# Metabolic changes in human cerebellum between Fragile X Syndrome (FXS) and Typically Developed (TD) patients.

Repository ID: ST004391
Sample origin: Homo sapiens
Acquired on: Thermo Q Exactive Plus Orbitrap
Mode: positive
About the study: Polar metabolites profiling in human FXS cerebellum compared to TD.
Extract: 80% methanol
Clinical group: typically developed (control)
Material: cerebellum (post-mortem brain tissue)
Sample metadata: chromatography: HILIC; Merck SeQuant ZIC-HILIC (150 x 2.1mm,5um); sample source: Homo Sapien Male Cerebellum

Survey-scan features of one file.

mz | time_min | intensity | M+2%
164.107 | 4.40 | 2.2e4 | -
423.182 | 4.40 | 1.9e4 | -
123.079 | 4.40 | 1.8e4 | -
657.234 | 4.42 | 1.1e5 | -
708.485 | 4.42 | 9.6e4 | -
200.092 | 4.42 | 5.8e4 | -
223.108 | 4.42 | 4.4e4 | -
258.074 | 4.42 | 3.1e4 | -
131.997 | 4.42 | 2.5e4 | -
204.087 | 4.42 | 2.3e4 | -
188.107 | 4.42 | 2.2e4 | -
445.164 | 4.42 | 2.2e4 | -
201.160 | 4.42 | 2.0e4 | -
418.379 | 4.42 | 1.8e4 | -
153.102 | 4.42 | 1.7e4 | -
119.086 | 4.45 | 1.4e5 | -
271.092 | 4.45 | 6.4e4 | -
292.102 | 4.45 | 5.2e4 | -
137.059 | 4.45 | 3.8e4 | -
124.087 | 4.45 | 3.8e4 | -
200.201 | 4.45 | 3.1e4 | -
265.175 | 4.45 | 2.4e4 | -
193.095 | 4.45 | 2.3e4 | -
444.331 | 4.45 | 2.2e4 | -
556.440 | 4.45 | 2.2e4 | -
278.247 | 4.45 | 1.9e4 | -
225.123 | 4.45 | 1.7e4 | -
115.070 | 4.47 | 1.5e5 | -
310.176 | 4.47 | 1.3e5 | -
242.100 | 4.47 | 1.1e5 | -
242.222 | 4.47 | 2.7e4 | -
126.066 | 4.47 | 2.6e4 | -
219.174 | 4.47 | 2.2e4 | -
184.097 | 4.49 | 6.3e4 | -
176.092 | 4.49 | 5.4e4 | -
271.086 | 4.49 | 3.5e4 | -
658.237 | 4.49 | 3.2e4 | -
193.122 | 4.49 | 3.0e4 | -
753.517 | 4.49 | 2.9e4 | -
256.263 | 4.49 | 2.3e4 | -
